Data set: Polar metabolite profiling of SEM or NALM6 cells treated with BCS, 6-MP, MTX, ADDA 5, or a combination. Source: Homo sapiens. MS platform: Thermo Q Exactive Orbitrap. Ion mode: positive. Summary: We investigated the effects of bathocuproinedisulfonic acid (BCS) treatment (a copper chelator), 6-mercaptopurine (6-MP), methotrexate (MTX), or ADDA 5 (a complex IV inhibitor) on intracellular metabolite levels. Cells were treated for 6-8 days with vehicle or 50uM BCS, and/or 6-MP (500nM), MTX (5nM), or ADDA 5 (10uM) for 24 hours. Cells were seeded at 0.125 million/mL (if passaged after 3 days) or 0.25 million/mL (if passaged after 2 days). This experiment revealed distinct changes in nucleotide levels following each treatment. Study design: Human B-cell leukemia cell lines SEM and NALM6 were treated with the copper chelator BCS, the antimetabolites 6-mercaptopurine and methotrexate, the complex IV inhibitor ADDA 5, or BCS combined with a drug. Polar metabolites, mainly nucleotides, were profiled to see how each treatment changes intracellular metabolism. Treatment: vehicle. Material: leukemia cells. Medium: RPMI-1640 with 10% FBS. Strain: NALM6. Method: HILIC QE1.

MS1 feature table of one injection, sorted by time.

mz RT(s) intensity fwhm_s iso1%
227.164 127 3.7e5 8 -
213.148 127 3.6e5 14 -
568.339 127 3.4e5 8 -
370.046 127 3.3e5 6 -
223.169 127 2.7e5 11 -
240.195 127 2.6e5 10 -
239.164 127 2.5e5 11 -
510.355 127 2.0e5 13 -
494.324 128 6.8e5 11 -
269.138 128 6.5e5 10 -
163.148 128 5.5e5 11 -
356.014 128 5.5e5 10 -
195.138 128 4.8e5 13 -
326.253 128 4.7e5 6 -
181.158 128 4.7e5 11 -
208.169 128 4.1e5 13 -
546.355 128 4.1e5 13 -
279.180 128 3.9e5 6 -
235.154 128 3.6e5 5 -
288.253 128 3.5e5 8 -
101.059 128 3.5e5 8 -
378.075 128 3.4e5 13 -
517.121 128 3.3e5 10 -
181.122 128 3.2e5 11 -
316.126 128 3.1e5 10 -
286.201 128 3.1e5 6 -
384.295 128 3.0e5 6 -
128.070 128 2.9e5 32 -
276.195 128 2.9e5 27 -
310.222 128 2.7e5 10 -
241.143 128 2.7e5 10 -
121.101 128 2.5e5 10 -
225.148 128 2.4e5 11 -
105.033 128 2.4e5 11 -
367.269 128 2.4e5 6 -
482.360 128 2.2e5 10 -
207.138 128 2.2e5 14 -
394.106 128 2.1e5 6 -
272.185 128 2.1e5 6 -
209.059 128 1.9e5 6 -
197.153 128 1.8e5 11 -
320.069 130 5.2e5 10 -
167.106 130 3.9e5 11 -
175.148 130 2.5e5 11 -
192.138 132 6.8e5 10 -
119.085 132 3.8e5 48 -
564.359 132 2.7e5 6 -
149.132 132 2.4e5 13 -
608.384 132 2.4e5 6 -
135.080 132 2.3e5 29 -
112.075 132 2.3e5 35 -
155.106 132 1.8e5 13 -
179.143 132 1.6e5 11 -
236.047 133 7.7e5 8 -
295.211 133 7.7e5 10 -
529.048 133 7.0e5 8 -
242.175 133 6.9e5 13 -
312.114 133 6.9e5 92 -
584.107 133 6.4e5 8 -
225.196 133 5.8e5 11 -
520.333 133 5.7e5 10 -
229.199 133 5.1e5 13 -
330.054 133 5.0e5 16 -
217.107 133 4.1e5 8 -
193.158 133 3.9e5 24 -
287.232 133 3.7e5 8 -
166.159 133 3.4e5 6 -
184.169 133 3.1e5 10 -
211.169 133 2.9e5 27 -
288.289 133 2.5e5 26 -
153.091 133 2.4e5 10 -
392.028 133 2.1e5 6 -
137.096 133 2.1e5 11 -
193.122 133 2.0e5 22 -
438.221 133 2.0e5 11 -
177.127 133 1.7e5 10 -
157.133 133 1.5e5 10 -
214.180 135 6.5e5 13 -
258.170 135 5.9e5 8 -
343.295 135 5.6e5 8 -
302.196 135 5.2e5 6 -
310.110 135 5.0e5 35 -
247.088 135 4.6e5 96 -
163.133 135 4.6e5 6 -
370.273 135 4.4e5 11 -
243.206 135 4.2e5 10 -
240.159 135 4.1e5 10 -
260.185 135 3.6e5 13 -
209.092 135 3.4e5 5 -
306.054 135 2.9e5 8 -
346.157 135 2.7e5 8 -
219.076 135 2.5e5 5 -
228.159 135 2.3e5 11 -
147.080 135 1.9e5 16 -
136.112 135 1.6e5 34 -
228.232 135 1.4e5 11 -
193.143 136 6.4e5 8 -
376.005 136 6.0e5 5 -
224.028 136 5.9e5 6 -
506.086 136 5.6e5 8 -
